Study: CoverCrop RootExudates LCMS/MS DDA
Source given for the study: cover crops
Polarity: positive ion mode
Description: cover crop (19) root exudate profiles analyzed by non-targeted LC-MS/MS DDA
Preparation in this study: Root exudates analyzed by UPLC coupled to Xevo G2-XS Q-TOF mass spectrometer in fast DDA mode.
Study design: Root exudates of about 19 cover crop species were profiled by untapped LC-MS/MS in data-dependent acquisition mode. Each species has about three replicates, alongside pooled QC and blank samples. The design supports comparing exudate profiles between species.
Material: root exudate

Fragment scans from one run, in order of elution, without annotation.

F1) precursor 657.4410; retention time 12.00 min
strong (>30%): 657.4420
medium (5-30%): 328.2339 133.0894 469.3843 395.3695 192.0110 223.1607 117.0974 125.1040 153.1014 402.2191 213.1090 394.3594 559.3994

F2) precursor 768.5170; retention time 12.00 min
strong (>30%): 437.8295 535.2192 303.2383 125.1336 466.9295 369.6597 580.4656 581.3877 536.6145 228.2106 114.8982 495.2787 162.0966 379.7284

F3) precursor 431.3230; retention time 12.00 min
strong (>30%): 431.3173 372.8012 232.1079
medium (5-30%): 193.0868 211.1484 189.1688 325.3067 391.2028 112.1105 391.3385 175.1430 313.8055 179.1420 391.2748

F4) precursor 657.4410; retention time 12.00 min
strong (>30%): 308.2256 116.0841 258.2618 629.2858 156.1032 125.0977 288.1202 379.3540 368.2000 230.1457 400.2371 375.1929 469.2367 129.0623

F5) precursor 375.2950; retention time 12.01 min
strong (>30%): 203.0997 334.3337 189.0701 275.8662 135.0846 189.0855 125.1387 203.0889 149.0435 243.2178 295.1289 136.0285 149.1421 325.2917

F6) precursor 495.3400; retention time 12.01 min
strong (>30%): 477.3099 242.2864 443.4009 141.1604 313.2715 416.3523 89.0540 89.0600 133.0899 420.3034 302.8508 393.3722 123.0419 410.9655

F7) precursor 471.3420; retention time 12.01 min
strong (>30%): 329.1850 431.3461 302.1481 266.1637 184.1375 431.2892 128.0821 381.3365 207.1673 215.0799 283.2692 177.0912 435.3816 121.1047

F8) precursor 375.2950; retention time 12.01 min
strong (>30%): 93.0756 375.2951 275.1622 243.0912 334.3063 163.0673 203.0900 334.3256 293.2673 328.2355
medium (5-30%): 335.2859 204.0835 190.0771 296.8409

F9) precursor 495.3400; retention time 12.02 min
strong (>30%): 318.2201 175.1081 282.0113 309.1342 322.2952 133.0853 455.3113 354.2896 283.1652 438.2931 439.1014 131.0907 174.1552 228.1436

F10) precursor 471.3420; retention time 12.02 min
strong (>30%): 247.0759 412.1812 359.1431 197.0838 371.2057 149.1262 215.1801 175.1522 301.1301 391.1789 207.1335
medium (5-30%): 240.1722 357.2842 391.3628

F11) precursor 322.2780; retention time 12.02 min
strong (>30%): 282.0590 149.1061 305.2653 184.2166 135.1224 251.1570 109.0715 162.0997 121.1041
medium (5-30%): 233.1149 93.0685 123.1105 207.1002 219.1096

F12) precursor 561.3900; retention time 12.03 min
strong (>30%): 561.3891
medium (5-30%): 175.1381 543.4557 389.3166 206.1458 183.0640
weak (<5%): 479.1039 461.3412 474.6712 473.4333 500.4579 359.2168 515.2872 544.4367

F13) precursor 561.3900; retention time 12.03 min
strong (>30%): 265.2063 543.4402 391.3145 501.3806 473.4205 542.4467 193.0827 417.0596 543.4677 521.3027 473.3174 233.0139 154.0832
medium (5-30%): 403.7485

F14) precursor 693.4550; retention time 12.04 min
strong (>30%): 693.4463
medium (5-30%): 623.7548 604.9026 591.8722 355.1502 601.5042 619.3974 675.5305 652.5157 312.9002 425.8994 505.4425 675.1848 604.9547

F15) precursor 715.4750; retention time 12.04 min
strong (>30%): 664.3503 545.3715 519.4611 351.1741 529.1521 345.2092 526.4236 474.2242 519.3202 647.2822 455.2244 697.9238 177.1203 606.5162

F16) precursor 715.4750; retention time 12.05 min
strong (>30%): 473.2335 571.7993 280.0768 574.3658 656.9504 674.3794 410.2246 586.4523 125.1021 289.0077 351.2600 589.3605 59.0473 679.4721

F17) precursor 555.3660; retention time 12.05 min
strong (>30%): 166.0915 122.0686 474.9827 188.0974 89.0605 429.3434 314.1367 97.1028 471.2373 474.0058
medium (5-30%): 402.8749 133.0948 520.5767 266.2859

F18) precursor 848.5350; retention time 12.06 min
strong (>30%): 848.5339
weak (<5%): 332.7960 822.5549 583.5005 785.2071 709.4847 831.6031 676.9161 707.4467 805.2617 543.0390 716.9932 821.4946 615.4879

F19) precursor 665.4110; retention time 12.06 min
strong (>30%): 524.4799 524.4628
medium (5-30%): 525.4735 197.0855 491.3471 549.3154 215.1371 526.5001 525.4939 455.2971 503.3213 367.1173 191.1260 209.1498

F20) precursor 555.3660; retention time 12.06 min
strong (>30%): 89.0632 133.0864 166.0936 488.8003 393.3836 265.1635 81.0741 259.1638 375.2145 540.6294 230.0078 59.0497 123.1131 252.9740

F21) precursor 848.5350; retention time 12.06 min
strong (>30%): 848.5381
medium (5-30%): 834.8608
weak (<5%): 833.7178 726.9946 763.5010 821.5132 751.4340 559.0227 531.2116 665.3614 692.8416 784.6133 668.2776 834.0124

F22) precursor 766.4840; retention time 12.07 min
strong (>30%): 622.1290 543.0629 729.1542 623.4180 674.0396 749.0294 527.8351 171.1057 253.1393 327.8357 646.3494 684.4756 416.2449 618.7715

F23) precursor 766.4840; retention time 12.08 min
strong (>30%): 448.2260 341.1883 709.3654 583.8922 346.8956 511.4207 177.1130 189.0880 213.0536 665.4828 685.4649 553.3007 624.3442 147.1162

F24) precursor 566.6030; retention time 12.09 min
strong (>30%): 171.0129 277.1768 544.0081 268.2737 544.3467 288.2002 101.0626 369.1967 549.3493 123.1224 212.0808 327.1633 521.3361 333.2238

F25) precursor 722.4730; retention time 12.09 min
strong (>30%): 677.4750
medium (5-30%): 623.3621 677.4548 678.4512 282.1612 657.4280 466.3468 623.4845 563.1052 581.8134 506.3764 679.4452 606.8132 705.5201

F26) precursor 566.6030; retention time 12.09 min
strong (>30%): 544.0184 407.3625 467.3904 476.2394 531.4279 277.1693 526.3880 527.3797 117.0941 544.9819 394.2130 213.2213 289.2570 299.3394

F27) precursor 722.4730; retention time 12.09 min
strong (>30%): 722.4660 677.4567 678.4601
medium (5-30%): 483.3883 197.1415 293.2164 476.1141 535.3544 599.3116 704.6898 542.4394 694.4601 480.2313 582.3080

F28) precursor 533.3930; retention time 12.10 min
strong (>30%): 445.4143 515.4175 493.3321 445.3950 513.3249
medium (5-30%): 516.4379 471.3368 451.2010 450.2212 448.3273 433.3695 296.2407 434.3517 411.3250

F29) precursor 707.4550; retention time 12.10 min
strong (>30%): 707.4463
medium (5-30%): 678.4517 203.1455 595.0283 545.2394 690.5088 143.0900 189.1054 644.6534 666.2867 549.3423 529.7960 573.3559 612.3725

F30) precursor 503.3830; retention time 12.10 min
strong (>30%): 503.3763 420.2362 463.3150 136.0806
medium (5-30%): 429.1878 380.1336 295.1813 456.3576 447.3355 189.9756 275.2389 340.7267 401.3815 458.4078

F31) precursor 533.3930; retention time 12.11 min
strong (>30%): 533.3884 515.0090
medium (5-30%): 111.0051 146.1113 421.2439 446.4019 448.2044 352.2902 147.1176 193.0881 493.3321 183.0423 315.2296 516.4365

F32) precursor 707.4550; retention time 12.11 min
strong (>30%): 599.5677 450.5112 661.3076 591.2325 667.4717 689.4325
medium (5-30%): 690.4633 295.2421 466.2171 639.5063 591.4075 547.9995 569.1418 699.9741

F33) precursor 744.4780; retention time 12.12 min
strong (>30%): 237.1665 271.2658 659.4680 716.9465 413.7907
medium (5-30%): 175.1294 367.2511 473.9977 716.4651 503.6967 569.4318 493.4066 536.7473 213.1252

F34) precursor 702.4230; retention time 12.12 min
strong (>30%): 702.4299
medium (5-30%): 561.4996 146.0968 471.2549 562.4891
weak (<5%): 384.3877 689.1541 203.0698 355.0666 265.1070 298.1277 220.1338 133.0836 362.2735

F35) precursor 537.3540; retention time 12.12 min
strong (>30%): 496.2925 415.8079 371.2275 248.2019 387.3721 239.9608 198.1480 235.2032 371.1613 436.2583 91.0561 429.2839 225.1067 430.3711

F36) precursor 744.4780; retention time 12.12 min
strong (>30%): 738.4968 582.4952 716.4726 417.7155 651.4304 706.4515 454.5255 283.1636 626.0830 325.2798 715.4737 558.3493 669.3849 602.0530

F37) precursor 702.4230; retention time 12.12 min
strong (>30%): 702.4304
medium (5-30%): 539.7620 675.8378 279.0862 672.4307 562.4916 629.4062
weak (<5%): 672.9339 535.7520 437.3353 439.2155 133.0933 387.1357 208.0728

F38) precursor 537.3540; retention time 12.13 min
strong (>30%): 537.3466 520.3973
medium (5-30%): 496.2947 369.0977 518.6561 410.2242 413.8174 167.0784 227.1270 389.2800 87.0490 475.3028 211.0985 410.2955

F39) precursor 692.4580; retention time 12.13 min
strong (>30%): 550.4908 133.0857 551.5048 210.1181 552.5083 188.0994 210.1064 504.3713 551.4810 499.3701 170.1252

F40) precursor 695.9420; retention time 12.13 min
strong (>30%): 695.9513
medium (5-30%): 652.4860 315.2947 611.3975
weak (<5%): 193.1184 329.1722 377.2032 629.7990 463.3722 622.4268 660.1929 117.0899 245.2252 503.9882

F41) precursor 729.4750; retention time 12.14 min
strong (>30%): 729.4785
medium (5-30%): 604.8599 658.4628 668.5113 666.8766 250.1523 213.1360 285.2807 676.5225 484.9474 649.3274 696.8269 709.4280 721.9622

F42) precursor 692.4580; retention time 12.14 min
strong (>30%): 210.1150 551.4937 551.5150 504.3633 550.4929 436.2288 166.0932

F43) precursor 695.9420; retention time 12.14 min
strong (>30%): 695.9500
medium (5-30%): 229.1643
weak (<5%): 660.3875 536.4891 622.4011 486.2783 447.2944 317.1394 448.2130 416.3754 611.9302 687.4420 207.0716 369.2393

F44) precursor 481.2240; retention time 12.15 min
strong (>30%): 441.3208 441.3024 425.1776 441.2640 296.1391 135.0805 419.3561
medium (5-30%): 259.0842 296.2701 261.0364 441.3477 256.2712 301.1086 226.9459

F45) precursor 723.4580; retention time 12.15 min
strong (>30%): 723.4677
medium (5-30%): 694.4435
weak (<5%): 695.4462 682.9725 227.1996 130.0992 694.9542 349.2012 555.3125 682.4856 583.4515 650.4191 421.2254 225.1875

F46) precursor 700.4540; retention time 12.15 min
strong (>30%): 700.4612
weak (<5%): 232.1403 672.4264 113.1329 238.8198 672.9483 229.9320 175.1367 171.1035 251.2386 436.0356 573.4919 572.5870 147.0821

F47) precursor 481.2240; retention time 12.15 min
strong (>30%): 441.3047
medium (5-30%): 236.9790 170.1148 219.0804 152.1065 177.1160 283.1796 89.0619 205.0365 440.3524 67.0504 157.0587 158.0304 441.1863

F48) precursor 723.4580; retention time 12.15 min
strong (>30%): 695.4572 287.1900 374.6613 694.9485 472.2863 677.4367 536.3804 677.3093 624.3568 505.3470 415.3378 133.0836 115.0754 422.1221

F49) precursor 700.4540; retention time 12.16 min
strong (>30%): 700.4593
weak (<5%): 641.4838 672.4359 423.2072 555.2516 587.7932 205.1431 483.9913 452.1707 175.1430 240.1122 368.0874 655.9578 665.5740

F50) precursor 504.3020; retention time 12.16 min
strong (>30%): 403.2053
medium (5-30%): 459.2665 459.2862 282.2820 450.3373 348.1461 445.3665
weak (<5%): 117.0564 401.2468 331.2239 463.2843 193.0827 265.1029 403.1758

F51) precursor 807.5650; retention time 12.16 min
strong (>30%): 807.5736
weak (<5%): 698.9831 625.6572 177.1138 207.0398 308.1931 709.4493 401.2279 457.2406 650.8975 766.3056 604.3511 691.3561 465.2370

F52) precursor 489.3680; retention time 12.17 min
strong (>30%): 448.2089
medium (5-30%): 489.3710 449.2141 401.3786 449.2011 345.1429
weak (<5%): 447.4922 269.1196 449.2611 288.2565 414.4078 135.0755 139.0774 265.2171

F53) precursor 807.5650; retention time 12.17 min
strong (>30%): 592.5596 599.7598 685.5627 439.0471
medium (5-30%): 470.3562 509.3323 650.4712 85.0633 611.9933 657.4280 685.1940 111.0365 368.2497 476.2287

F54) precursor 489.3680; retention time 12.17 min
strong (>30%): 448.2119 449.2184
medium (5-30%): 448.1908 401.3754 449.2002 284.0636 471.3638 450.2067 190.8661 287.1850 472.4316 454.3586 207.1001
weak (<5%): 369.7987

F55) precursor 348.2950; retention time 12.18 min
strong (>30%): 95.0854 93.0721 123.1168 81.0696 107.0838 180.1379 177.1741 196.1704 95.0931 135.1135 109.0996 253.1173 83.0861
medium (5-30%): 264.2311

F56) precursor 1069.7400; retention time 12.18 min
strong (>30%): 480.2210 823.9607 615.3940 701.4877 771.3472 988.3781 883.4142 1051.5886 140.0668 260.9268 707.4764 985.6202

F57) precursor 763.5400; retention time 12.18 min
strong (>30%): 756.0710 621.4077 318.2573 477.3987 148.1246 522.3770 675.9398 75.0804 279.0963 519.3625
medium (5-30%): 427.1104 623.5322 741.3518 622.5144

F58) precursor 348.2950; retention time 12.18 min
strong (>30%): 95.0862 121.0979 81.0701 168.1396 109.1057 135.1177 105.0692 71.0860 107.0881 251.1861 182.1580 180.1523 112.0766 151.1206

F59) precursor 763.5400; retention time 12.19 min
strong (>30%): 744.4409 623.5271 521.8460 287.1792 725.4185 681.9585 629.9099 448.2880 714.8439 729.9734 706.9714 493.4520 664.4722 728.3157

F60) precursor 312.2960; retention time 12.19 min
strong (>30%): 256.2640
medium (5-30%): 257.2619 88.0771 102.0903 144.1378
weak (<5%): 186.1789 102.1015 116.1039 172.1747 82.0753 269.0971 187.0625 200.2042 231.0260
